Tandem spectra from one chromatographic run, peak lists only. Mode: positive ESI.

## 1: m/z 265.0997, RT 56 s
107.0892; 69
109.0677; 76
131.9518; 61
159.0910; 66
163.1115; 100
171.1106; 62
175.9830; 69
191.0572; 62
195.1301; 67
249.1548; 62

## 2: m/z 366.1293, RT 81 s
138.8511; 50
163.0773; 55
169.0508; 56
181.0813; 49
183.0965; 69
207.0581; 100
209.0760; 68
220.0886; 48
235.0993; 51
305.1370; 50

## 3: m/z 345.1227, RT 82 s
101.9440; 21
105.0361; 100
106.0374; 18
153.0637; 39
154.0671; 24
160.9979; 22
163.0769; 28
183.1043; 32
222.0522; 20
227.0222; 21

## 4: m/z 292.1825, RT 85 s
97.0651; 7
123.0474; 8
127.0372; 7
135.0444; 7
139.0401; 23
139.0858; 7
147.0510; 10
152.0403; 7
156.0483; 7
157.0845; 100

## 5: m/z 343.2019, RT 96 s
98.0295; 8
105.0342; 22
107.0792; 8
135.9031; 8
153.9934; 10
163.0766; 13
183.0985; 100
184.1051; 8
185.1340; 8
223.0460; 9

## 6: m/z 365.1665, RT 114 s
97.0279; 60
127.0125; 51
169.0878; 54
181.0806; 100
212.9207; 54
216.0455; 56
281.1836; 56
282.0278; 52
309.2104; 60
363.2264; 78

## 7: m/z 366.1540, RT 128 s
178.1207; 67
184.1016; 72
209.0720; 86
215.0934; 100
241.0411; 83
244.1072; 77
278.1372; 67
281.1866; 80
347.0867; 70
348.2398; 71

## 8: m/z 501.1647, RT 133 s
183.8506; 54
225.1082; 53
245.9465; 56
258.1089; 54
261.0500; 51
261.1029; 57
284.1584; 81
292.9847; 54
299.1472; 100
318.9899; 50

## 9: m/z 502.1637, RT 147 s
76.9337; 36
157.0557; 38
180.0172; 55
182.0224; 59
241.1430; 40
338.1134; 38
355.1273; 37
447.2133; 37
471.1055; 68
502.1634; 100

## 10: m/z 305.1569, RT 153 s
94.0413; 17
122.0359; 94
137.0600; 100
138.0628; 23
152.0605; 23
153.0701; 38
169.0627; 22
181.0612; 39
209.0588; 16
305.1587; 67

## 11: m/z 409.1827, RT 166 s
99.0796; 19
120.0843; 16
125.0453; 16
125.0600; 24
223.1010; 25
241.1415; 23
251.1326; 18
391.1755; 19
407.1797; 20
409.1828; 100

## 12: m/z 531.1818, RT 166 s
139.0645; 9
221.0899; 8
241.1171; 8
251.1265; 11
265.1369; 8
277.1017; 12
307.1065; 9
313.1288; 8
378.0909; 8
531.1829; 100

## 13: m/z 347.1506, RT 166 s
153.0646; 15
154.0815; 15
165.0700; 25
168.0562; 16
179.0878; 24
181.0625; 13
183.0804; 26
211.0748; 100
235.0727; 16
257.0965; 17

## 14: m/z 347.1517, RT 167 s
155.0867; 24
165.0697; 35
178.0754; 28
183.0814; 43
191.0862; 23
196.0515; 24
207.0826; 27
211.0759; 100
212.0752; 24
235.0740; 27

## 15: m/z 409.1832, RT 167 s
75.8926; 14
124.0464; 23
184.0694; 13
184.1125; 16
241.1463; 13
250.0964; 13
258.1414; 15
407.1855; 15
407.2309; 13
409.1821; 100

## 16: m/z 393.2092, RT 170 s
97.0377; 6
119.0425; 5
151.0373; 14
167.0641; 7
180.0770; 7
191.0601; 6
192.0839; 6
249.0686; 6
256.0309; 6
393.2094; 100

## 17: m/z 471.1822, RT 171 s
185.0428; 32
219.0599; 22
232.0699; 27
234.0848; 47
265.1362; 34
283.1505; 41
441.1770; 25
468.1890; 22
469.1656; 23
471.1803; 100

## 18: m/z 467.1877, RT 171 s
57.0328; 13
181.0476; 15
234.0875; 26
240.2329; 12
265.1419; 15
267.1579; 21
281.1349; 19
283.1508; 33
465.2012; 13
467.1845; 100

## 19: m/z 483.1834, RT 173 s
143.0866; 17
209.0770; 16
237.0905; 23
265.0813; 25
267.1527; 24
284.1504; 17
297.1183; 17
297.1642; 18
481.2632; 35
483.1815; 100

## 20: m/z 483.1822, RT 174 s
137.0618; 25
181.0458; 24
222.0683; 25
265.0819; 24
267.1605; 23
283.1532; 33
297.1133; 27
298.1086; 22
481.2632; 94
483.1828; 100

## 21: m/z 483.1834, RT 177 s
137.0582; 39
153.0623; 16
162.0896; 15
165.0695; 16
251.0564; 17
265.0878; 27
267.1591; 22
283.1543; 15
481.2591; 60
483.1830; 100

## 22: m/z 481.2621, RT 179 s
137.0591; 24
161.0584; 7
165.0677; 4
237.0900; 5
241.0540; 4
251.0829; 6
265.0838; 6
286.1101; 4
297.1088; 6
481.2610; 100

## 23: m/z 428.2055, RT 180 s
104.1097; 18
125.0004; 54
166.0621; 18
173.1048; 15
180.0744; 17
184.0723; 100
199.0694; 15
227.0583; 15
233.1128; 20
245.1434; 18

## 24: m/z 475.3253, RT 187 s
153.0559; 15
181.0494; 35
209.0853; 13
215.0505; 13
219.0670; 12
227.0701; 16
237.0850; 13
251.1253; 13
263.1428; 12
475.3254; 100

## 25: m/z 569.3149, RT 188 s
151.0383; 12
167.0700; 8
181.0499; 18
205.0476; 8
307.1521; 11
309.1689; 7
311.1432; 8
323.1451; 8
455.2104; 7
569.3134; 100

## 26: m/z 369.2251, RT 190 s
136.0469; 19
148.0492; 40
149.0569; 13
162.0659; 13
188.0812; 14
218.1288; 91
219.1319; 15
236.1391; 44
367.2022; 15
369.2234; 100

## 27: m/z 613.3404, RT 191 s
137.0590; 5
151.0358; 9
181.0491; 56
182.0547; 10
267.1511; 5
325.0924; 6
351.1691; 7
353.1904; 5
367.1701; 6
613.3401; 100

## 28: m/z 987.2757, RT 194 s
151.0408; 4
162.0269; 5
181.0500; 13
182.0531; 4
260.1528; 6
505.1305; 100
506.1348; 19
507.1398; 6
508.1666; 4
533.1649; 5

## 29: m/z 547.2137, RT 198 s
131.0420; 12
151.0424; 16
267.1549; 42
283.1503; 17
285.1308; 100
286.1328; 12
292.1241; 19
307.1513; 22
475.2168; 14
547.2090; 28

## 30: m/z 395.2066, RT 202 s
121.0663; 12
167.0683; 10
195.0825; 10
209.1251; 6
233.0746; 6
235.1345; 10
261.1031; 6
380.2469; 9
393.1859; 16
395.2062; 100

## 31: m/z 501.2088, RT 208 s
109.0614; 15
122.0376; 16
137.0575; 29
151.0379; 20
161.0608; 21
181.0475; 23
243.0397; 15
307.1538; 18
499.1964; 48
501.2049; 100

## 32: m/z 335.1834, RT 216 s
91.0545; 11
105.0313; 16
105.0700; 20
132.9978; 11
157.1037; 12
160.8036; 12
198.0912; 12
202.1193; 11
333.1586; 13
335.1792; 100

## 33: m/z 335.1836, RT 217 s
109.9794; 15
113.0007; 16
167.0686; 29
179.0379; 16
183.0324; 23
211.8259; 15
249.1479; 16
318.1644; 25
333.1668; 20
335.1869; 100

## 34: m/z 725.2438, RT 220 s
91.0559; 12
111.0394; 11
115.0512; 11
175.1140; 13
181.0510; 37
221.1143; 12
351.2037; 14
363.1855; 13
383.1391; 11
725.2409; 100

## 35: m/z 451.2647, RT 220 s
137.0644; 12
207.0958; 11
225.1132; 12
252.1264; 11
407.2502; 12
435.2319; 10
435.2728; 13
449.2139; 12
449.2470; 26
451.2678; 100

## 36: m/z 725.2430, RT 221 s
131.0850; 10
150.0671; 11
159.1062; 11
167.0771; 11
181.0501; 15
377.2029; 11
381.1779; 11
393.2350; 13
395.1418; 11
725.2397; 100

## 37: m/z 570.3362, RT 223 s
104.1047; 14
125.0015; 23
137.0550; 12
161.0582; 12
181.0498; 12
183.1141; 11
184.0719; 100
253.0798; 11
335.1863; 11
337.1060; 11

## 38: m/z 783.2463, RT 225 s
105.0698; 26
129.0671; 26
131.0907; 30
151.0757; 32
163.0715; 31
167.0664; 35
191.1097; 25
193.1290; 26
285.1893; 28
783.2480; 100

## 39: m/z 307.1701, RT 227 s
105.0697; 18
107.0483; 69
115.0523; 19
131.0492; 100
132.0508; 16
134.0688; 25
143.0869; 20
145.0645; 16
173.0976; 19
185.0984; 17

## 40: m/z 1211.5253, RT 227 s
141.0911; 7
193.0837; 5
219.1384; 5
327.1223; 5
453.2650; 6
615.2458; 25
616.2402; 8
617.2567; 100
618.2566; 50
619.2571; 16

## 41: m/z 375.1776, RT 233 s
52.9647; 19
113.0999; 18
122.0377; 16
133.1049; 17
137.0621; 21
166.0759; 21
228.1259; 21
263.1268; 17
340.1423; 17
375.1765; 100

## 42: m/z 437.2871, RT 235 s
91.0505; 7
178.1656; 7
219.0600; 7
221.1280; 6
231.1056; 6
265.1351; 7
419.2710; 9
435.2354; 27
435.2640; 19
437.2862; 100

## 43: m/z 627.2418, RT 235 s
107.0491; 16
125.0607; 21
133.0633; 12
149.0608; 29
151.0397; 100
152.0437; 18
167.0723; 17
181.0471; 14
191.0697; 22
209.0785; 16

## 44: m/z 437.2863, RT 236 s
171.1131; 8
195.1161; 12
209.1278; 9
319.1455; 9
377.2309; 22
419.2748; 8
420.2947; 8
435.2388; 18
435.2926; 12
437.2849; 100

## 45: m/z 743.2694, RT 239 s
153.0544; 52
163.0730; 32
175.0739; 58
265.0871; 35
277.0850; 36
295.0980; 63
323.0897; 100
324.0929; 52
340.1291; 42
355.1154; 57

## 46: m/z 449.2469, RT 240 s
145.0655; 21
151.0342; 24
151.0733; 26
261.1502; 29
335.1840; 21
388.2307; 25
447.2254; 28
447.2569; 29
447.2913; 25
449.2503; 100

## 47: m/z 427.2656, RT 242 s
119.0836; 11
141.1240; 11
207.0111; 11
209.0799; 13
225.1045; 14
260.0267; 11
281.1502; 12
376.0332; 11
425.2112; 39
427.2647; 100

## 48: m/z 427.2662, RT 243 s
93.0713; 17
107.0873; 17
143.0773; 22
150.0339; 18
167.0667; 23
223.0995; 20
225.1071; 26
425.2080; 27
425.2498; 18
427.2649; 100

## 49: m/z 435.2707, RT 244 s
135.1183; 6
187.1131; 6
213.0455; 7
417.2641; 8
418.2624; 6
419.2350; 7
419.2541; 7
419.2847; 9
433.2352; 11
435.2701; 100

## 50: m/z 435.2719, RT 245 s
259.1715; 7
317.1741; 7
335.1805; 10
368.0978; 7
377.2284; 7
417.2623; 7
418.2619; 8
420.2733; 7
433.2149; 11
435.2707; 100

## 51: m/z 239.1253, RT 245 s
59.0692; 7
82.0158; 8
91.0072; 8
105.0329; 100
106.0340; 24
117.0699; 8
145.0656; 10
163.0762; 18
164.0767; 11
182.9733; 17

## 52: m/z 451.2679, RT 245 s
145.0992; 19
161.0981; 22
223.1372; 20
251.1247; 32
335.1837; 100
336.1848; 21
393.2232; 28
433.2513; 28
449.2517; 42
451.2662; 84

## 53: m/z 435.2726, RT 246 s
157.0977; 5
335.1877; 10
359.1831; 5
377.1894; 6
377.2191; 4
417.2592; 10
418.2493; 4
433.2255; 7
433.2566; 6
435.2711; 100

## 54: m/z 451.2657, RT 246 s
138.0676; 22
309.1701; 23
335.1856; 87
336.1830; 34
349.1907; 17
377.1879; 38
392.2065; 17
393.2224; 19
449.2498; 25
451.2640; 100

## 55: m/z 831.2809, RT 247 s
121.0618; 48
129.0690; 50
175.0364; 98
185.0936; 49
185.1329; 53
205.0461; 100
247.1296; 53
415.1356; 55
449.2428; 47
831.2795; 97

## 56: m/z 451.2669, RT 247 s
175.0795; 17
195.1025; 20
235.0878; 20
251.1288; 21
309.1673; 27
335.1840; 62
336.1844; 20
433.2566; 25
449.2513; 45
451.2677; 100

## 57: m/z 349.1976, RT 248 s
142.0778; 9
155.9416; 9
175.0506; 10
180.0904; 9
182.1531; 9
184.0786; 11
200.0413; 9
229.0824; 9
331.1946; 18
349.1986; 100

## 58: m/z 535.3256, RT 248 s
123.0372; 16
261.1100; 37
267.1589; 15
283.0999; 16
293.0809; 16
477.2504; 19
517.3258; 17
533.2722; 26
533.3086; 44
535.3206; 100

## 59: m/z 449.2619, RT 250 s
218.0965; 29
235.0953; 45
251.1254; 49
261.1099; 50
265.1051; 27
291.1572; 32
309.1705; 100
335.1853; 89
433.2552; 35
447.2707; 30

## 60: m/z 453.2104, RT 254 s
102.0587; 15
177.0621; 16
209.0797; 19
217.0806; 26
235.0952; 22
261.1089; 17
277.0940; 17
433.2638; 32
451.2614; 69
453.2090; 100

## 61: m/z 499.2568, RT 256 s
109.0636; 8
131.0853; 8
191.0858; 7
208.1313; 7
260.0909; 6
261.1101; 100
262.1093; 22
263.1627; 6
497.2281; 12
499.2513; 13

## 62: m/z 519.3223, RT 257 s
163.1141; 35
181.0469; 33
261.1056; 51
335.1812; 33
359.1789; 33
363.2124; 40
389.2423; 33
463.2734; 33
517.2901; 52
519.3202; 100

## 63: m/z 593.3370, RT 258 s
245.1406; 41
265.1349; 38
267.1613; 46
335.1836; 45
337.1950; 34
437.2556; 46
477.2255; 34
494.2998; 40
495.2640; 36
591.3288; 100

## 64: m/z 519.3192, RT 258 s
149.0519; 11
173.0853; 11
261.1058; 17
333.1729; 14
401.2637; 11
403.1796; 12
403.2101; 17
517.2781; 40
517.3110; 12
519.3179; 100

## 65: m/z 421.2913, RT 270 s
129.0710; 30
143.0935; 19
249.1375; 21
296.0969; 25
340.8277; 19
403.2788; 21
406.2157; 18
419.2335; 48
419.2696; 52
421.2920; 100

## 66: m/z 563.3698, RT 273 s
293.1406; 16
345.1694; 12
363.2151; 19
448.2794; 12
449.2879; 24
465.3200; 12
491.3076; 12
542.3431; 12
561.3403; 45
563.3668; 100

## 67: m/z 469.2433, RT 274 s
94.8774; 15
96.0431; 17
117.0697; 24
176.0752; 15
179.1014; 18
191.0818; 15
191.1022; 15
227.1269; 21
281.1386; 19
469.2413; 100

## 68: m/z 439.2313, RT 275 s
80.9029; 14
97.0885; 16
109.0623; 14
245.1181; 14
267.1182; 23
365.6898; 14
436.2748; 51
437.2238; 19
437.2862; 36
439.2350; 100

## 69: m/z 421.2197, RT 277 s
159.1157; 19
163.0350; 18
189.0638; 24
233.1158; 22
261.1110; 21
265.1377; 28
361.2359; 38
362.2393; 19
419.2372; 100
421.2136; 24

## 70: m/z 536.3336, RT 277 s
125.0013; 31
184.0741; 100
209.1504; 25
251.1347; 28
393.2263; 36
419.2365; 45
477.2805; 59
518.3546; 25
533.3118; 25
534.3683; 26

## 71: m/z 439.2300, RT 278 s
105.0709; 29
109.0979; 18
123.0764; 14
205.1236; 12
211.1006; 13
267.1205; 14
320.1063; 12
436.2759; 24
437.2860; 14
439.2276; 100

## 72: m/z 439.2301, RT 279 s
119.0855; 13
187.1192; 11
222.1166; 11
235.2655; 11
240.1061; 12
303.0837; 13
405.2344; 11
408.6940; 12
436.2968; 17
439.2266; 100

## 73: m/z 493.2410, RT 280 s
117.0701; 25
163.1136; 19
209.1106; 20
235.1294; 18
249.1076; 77
267.1584; 35
293.1479; 19
305.1303; 44
491.3002; 67
493.2380; 100

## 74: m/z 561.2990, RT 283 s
165.0956; 31
193.1174; 29
245.1395; 32
333.1750; 32
421.2512; 29
422.2607; 31
447.2716; 37
503.3013; 34
505.3155; 37
559.3298; 100

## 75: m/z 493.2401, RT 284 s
167.0686; 7
171.0970; 10
249.1143; 10
269.1739; 8
277.1821; 8
305.1294; 7
375.2244; 8
433.2953; 8
491.3017; 14
493.2411; 100

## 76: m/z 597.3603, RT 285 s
145.1010; 10
293.1720; 11
294.2077; 10
295.1457; 11
351.1805; 9
353.2289; 16
379.2066; 8
409.2600; 23
579.3405; 8
597.3564; 100

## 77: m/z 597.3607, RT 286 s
166.0883; 6
273.0990; 6
287.0980; 5
293.1820; 5
335.2182; 5
353.2259; 8
409.2533; 6
579.3498; 12
595.3431; 11
597.3580; 100

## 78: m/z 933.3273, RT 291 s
159.0416; 17
177.0515; 9
179.0991; 10
203.1041; 11
209.1296; 12
217.0497; 12
507.2884; 10
581.3041; 14
740.2799; 11
933.3218; 100

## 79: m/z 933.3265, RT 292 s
137.0594; 27
177.0545; 25
177.1237; 20
181.0889; 18
213.1200; 21
341.1678; 17
463.1393; 22
739.2722; 21
893.4712; 19
933.3323; 100

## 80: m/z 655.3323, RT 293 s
181.1180; 31
193.1221; 31
211.0916; 72
223.0956; 43
361.1954; 33
465.2418; 43
467.2260; 31
609.3215; 41
653.3481; 92
655.3299; 100

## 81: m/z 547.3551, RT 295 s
107.0832; 38
125.0931; 31
227.1270; 27
261.1092; 20
359.2431; 22
431.2750; 27
511.3632; 20
529.3478; 29
545.3430; 79
547.3580; 100

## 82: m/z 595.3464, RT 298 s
179.0706; 13
191.1046; 16
195.1105; 14
267.1183; 21
351.2148; 22
353.2060; 13
391.2059; 13
592.3883; 14
593.3265; 39
595.3441; 100

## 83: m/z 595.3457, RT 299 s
171.0952; 15
267.1187; 14
267.1574; 12
275.1259; 11
351.2075; 11
377.1993; 16
409.2181; 21
437.2189; 12
593.3275; 15
595.3462; 100

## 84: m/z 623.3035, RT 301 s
133.1031; 17
181.0171; 12
209.0782; 20
367.2388; 12
435.1972; 27
437.2216; 21
620.3920; 16
621.3085; 12
621.3738; 23
623.3065; 100

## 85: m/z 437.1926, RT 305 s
121.0403; 42
163.1085; 10
164.1157; 10
211.1565; 10
302.1841; 10
303.1118; 11
417.2623; 14
435.2729; 21
435.3194; 12
437.1922; 100

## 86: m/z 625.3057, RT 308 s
125.0978; 72
133.1009; 81
171.1030; 100
211.0984; 56
227.1269; 64
267.1219; 51
269.1928; 43
359.1868; 39
437.2157; 86
523.2534; 40

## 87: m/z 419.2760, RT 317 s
45.0233; 8
52.9762; 8
146.1016; 8
161.0934; 8
165.0930; 10
174.1015; 9
251.1205; 11
401.2649; 13
417.2631; 16
419.2755; 100

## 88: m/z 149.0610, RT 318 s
60.0419; 4
79.9949; 3
94.9780; 4
97.0493; 4
102.0587; 4
104.9496; 3
105.0336; 100
106.0372; 10
120.9679; 3
149.0597; 35

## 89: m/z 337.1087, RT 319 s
93.8572; 8
105.0326; 17
150.0627; 8
160.9932; 8
165.9909; 9
179.0197; 8
243.0516; 7
329.0479; 8
335.1694; 8
337.1042; 100

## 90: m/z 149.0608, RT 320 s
46.9230; 9
74.0655; 10
82.9002; 9
83.0578; 7
88.1201; 7
95.9552; 7
105.0335; 100
107.0356; 8
123.9626; 10
149.0592; 22

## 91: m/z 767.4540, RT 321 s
227.1302; 14
321.1604; 8
353.2307; 17
437.2182; 8
579.3447; 28
580.3406; 9
581.3470; 9
765.4185; 11
765.4371; 10
767.4547; 100

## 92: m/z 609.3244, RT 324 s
211.0930; 16
227.1259; 13
246.2336; 13
337.1057; 25
338.1080; 14
421.2234; 37
437.2123; 18
606.3991; 16
607.3632; 19
609.3231; 100

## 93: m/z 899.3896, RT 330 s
219.1368; 21
233.1340; 20
277.1982; 30
338.2174; 20
437.2044; 22
779.3419; 26
839.3714; 32
840.3548; 25
897.4893; 26
899.3890; 100

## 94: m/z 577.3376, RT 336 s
195.0992; 43
261.1442; 59
267.1592; 57
275.1262; 81
321.1498; 43
403.2419; 50
561.3597; 43
575.3231; 90
575.4015; 46
577.3365; 100

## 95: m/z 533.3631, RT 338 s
119.0862; 8
251.1395; 9
315.1595; 8
323.1917; 7
337.2767; 6
347.2311; 8
415.2862; 6
530.3565; 6
531.3648; 56
533.3685; 100

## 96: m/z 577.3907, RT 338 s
163.0750; 50
193.1220; 28
223.0991; 42
291.1920; 31
292.2000; 31
293.2059; 40
307.0947; 65
575.3143; 46
575.3455; 46
577.3897; 100

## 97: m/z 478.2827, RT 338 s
121.0970; 16
123.0445; 16
177.0846; 12
185.1298; 20
193.0881; 15
209.1152; 17
352.2291; 12
389.4223; 14
475.3073; 39
478.2842; 100

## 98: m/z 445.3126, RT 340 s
91.0562; 15
147.1201; 14
166.1192; 10
181.1241; 9
184.0771; 12
187.1602; 10
233.1810; 9
293.2435; 11
311.2038; 9
445.3110; 100

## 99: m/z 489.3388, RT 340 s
119.0791; 11
128.0790; 12
178.1391; 14
203.0954; 12
234.2055; 13
371.2106; 17
372.2207; 13
469.3473; 16
487.3340; 24
489.3388; 100

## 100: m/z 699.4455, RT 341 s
163.1184; 8
227.1301; 7
293.2152; 11
355.1518; 11
497.3018; 8
511.3355; 11
512.3314; 9
697.3597; 8
697.4255; 16
699.4435; 100

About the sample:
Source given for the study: Homo sapiens
Mass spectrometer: maXis
Preparation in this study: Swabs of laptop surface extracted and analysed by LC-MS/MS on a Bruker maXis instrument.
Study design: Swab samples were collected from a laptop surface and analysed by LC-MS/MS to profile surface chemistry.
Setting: laptop surface
Material: laptop surface swab
Dataset: laptop v3
